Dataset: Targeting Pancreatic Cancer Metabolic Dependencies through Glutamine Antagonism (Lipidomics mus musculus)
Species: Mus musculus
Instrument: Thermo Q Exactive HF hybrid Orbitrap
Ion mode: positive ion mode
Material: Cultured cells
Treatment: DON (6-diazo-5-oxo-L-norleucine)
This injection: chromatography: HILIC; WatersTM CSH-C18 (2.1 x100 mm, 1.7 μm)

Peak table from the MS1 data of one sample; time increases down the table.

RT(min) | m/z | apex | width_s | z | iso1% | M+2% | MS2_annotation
15.70 | 828.6840 | 3.9e5 | 6 | 1 | 49 | 17 |
15.72 | 808.6634 | 2.4e5 | 5 | 1 | 45 | - |
15.72 | 786.6816 | 1.9e5 | 5 | 1 | 51 | - |
15.74 | 832.2404 | 2.6e6 | 8 | 1 | 82 | 67 |
15.74 | 873.2668 | 1.6e6 | 9 | - | - | - |
15.74 | 874.2674 | 1.5e6 | 8 | 1 | 78 | 38 |
15.76 | 648.6289 | 2.0e5 | 12 | 1 | 48 | - |
15.76 | 651.6512 | 1.8e5 | 7 | 1 | 37 | 7 |
15.79 | 820.6634 | 1.9e5 | 4 | 1 | 48 | 18 |
15.81 | 605.5504 | 1.8e5 | 5 | - | - | - |
15.83 | 664.5877 | 8.7e5 | 5 | 1 | 44 | 9 |
15.83 | 669.5427 | 4.8e5 | 5 | 1 | 45 | - |
15.83 | 841.7150 | 3.1e5 | 6 | 1 | 52 | 14 |
15.83 | 580.5660 | 2.8e5 | 5 | 1 | 39 | - |
15.83 | 638.6198 | 2.3e5 | 5 | 1 | 46 | 12 |
15.85 | 760.6213 | 2.2e5 | 6 | 1 | 45 | 15 |
15.89 | 815.6999 | 6.2e6 | 5 | 1 | 53 | 15 | SM 42:1;O2, C47H95N2O6P [M+H]+
15.89 | 837.6811 | 1.9e6 | 5 | 1 | 51 | 13 |
15.89 | 922.6590 | 3.7e5 | 5 | 1 | 57 | 11 |
15.92 | 772.2733 | 1.7e6 | 8 | 1 | 74 | 56 |
15.92 | 813.3002 | 5.3e5 | 8 | 1 | 66 | 46 |
15.94 | 555.5343 | 5.9e5 | 5 | 1 | 38 | - |
15.94 | 577.5164 | 4.0e5 | 5 | 1 | 40 | - |
15.94 | 537.5238 | 2.6e5 | 4 | 1 | 37 | - |
15.96 | 581.5500 | 3.0e6 | 5 | 1 | 42 | 8 |
15.96 | 603.5321 | 1.9e6 | 7 | 1 | 42 | 7 |
15.96 | 563.5393 | 1.0e6 | 5 | 1 | 41 | 10 |
15.96 | 598.5767 | 6.0e5 | 9 | 1 | 38 | 10 |
15.96 | 639.6033 | 5.6e5 | 7 | 1 | 40 | - |
15.96 | 614.5715 | 3.8e5 | 7 | 1 | 39 | - |
15.96 | 619.5270 | 2.3e5 | 7 | 1 | 35 | - |
15.98 | 640.5875 | 3.1e6 | 5 | 1 | 43 | 9 | DG 36:1, C39H74O5 [M+NH4]+
15.98 | 645.5424 | 1.5e6 | 5 | 1 | 42 | 8 |
15.98 | 607.5659 | 9.5e5 | 7 | 1 | 38 | 9 |
15.98 | 629.5478 | 5.9e5 | 7 | 1 | 43 | 7 |
15.98 | 681.6137 | 4.7e5 | 5 | 1 | 45 | 11 |
15.98 | 666.6031 | 4.4e5 | 10 | 1 | 54 | - |
15.98 | 624.5925 | 4.1e5 | 10 | 1 | 43 | - |
15.98 | 665.6189 | 2.9e5 | 8 | 1 | 45 | 9 |
15.98 | 605.5502 | 2.7e5 | 5 | 1 | 47 | - |
